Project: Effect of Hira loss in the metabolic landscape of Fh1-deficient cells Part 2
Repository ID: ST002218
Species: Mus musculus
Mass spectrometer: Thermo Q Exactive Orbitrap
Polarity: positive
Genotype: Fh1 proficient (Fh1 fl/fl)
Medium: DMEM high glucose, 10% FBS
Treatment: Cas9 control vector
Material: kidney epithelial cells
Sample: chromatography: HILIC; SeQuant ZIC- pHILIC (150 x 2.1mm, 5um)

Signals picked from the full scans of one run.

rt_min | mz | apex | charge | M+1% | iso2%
2.65 | 229.155 | 6.7e6 | - | - | -
2.65 | 228.123 | 4.2e6 | - | - | -
2.65 | 83.060 | 3.7e6 | - | - | -
2.65 | 136.062 | 3.2e6 | - | - | -
2.65 | 202.180 | 2.4e6 | - | - | -
2.65 | 163.061 | 2.0e6 | - | - | -
2.65 | 145.032 | 1.6e6 | - | - | -
2.65 | 270.155 | 1.6e6 | - | - | -
2.65 | 203.139 | 1.6e6 | - | - | -
2.65 | 314.180 | 1.5e6 | - | - | -
2.67 | 123.055 | 7.7e7 | 1 | 7 | -
2.67 | 146.027 | 4.3e7 | 1 | 5 | 4
2.67 | 185.097 | 1.6e7 | - | - | -
2.67 | 406.202 | 1.3e7 | 1 | 26 | 3
2.67 | 326.378 | 1.2e7 | 1 | 20 | -
2.67 | 110.065 | 1.2e7 | - | - | -
2.67 | 355.063 | 1.0e7 | 1 | 19 | -
2.67 | 246.170 | 9.0e6 | 1 | 12 | -
2.67 | 144.065 | 6.8e6 | - | - | -
2.67 | 189.123 | 3.7e6 | - | - | -
2.67 | 332.331 | 3.6e6 | - | - | -
2.67 | 209.102 | 2.9e6 | 1 | 8 | -
2.67 | 176.037 | 2.9e6 | - | - | -
2.67 | 167.093 | 2.0e6 | - | - | -
2.67 | 100.022 | 2.0e6 | - | - | -
2.69 | 104.071 | 3.0e6 | - | - | -
2.69 | 271.074 | 2.1e6 | 1 | 11 | -
2.71 | 170.081 | 3.8e8 | 1 | 9 | 1
2.71 | 152.071 | 3.2e7 | 1 | 8 | -
2.71 | 134.060 | 4.9e6 | 1 | 9 | -
2.71 | 304.300 | 4.3e6 | 1 | 23 | -
2.73 | 150.112 | 1.6e6 | - | - | -
2.77 | 104.071 | 3.4e6 | 1 | 6 | -
2.83 | 232.154 | 5.0e7 | 1 | 12 | 1
2.86 | 130.050 | 1.6e6 | 1 | 6 | -
2.98 | 171.113 | 6.2e6 | - | - | -
3.00 | 220.118 | 9.9e7 | 1 | 10 | 1
3.00 | 242.100 | 9.6e6 | 1 | 10 | 1
3.00 | 134.027 | 2.0e6 | 1 | 6 | -
3.00 | 202.107 | 1.8e6 | 1 | 9 | -
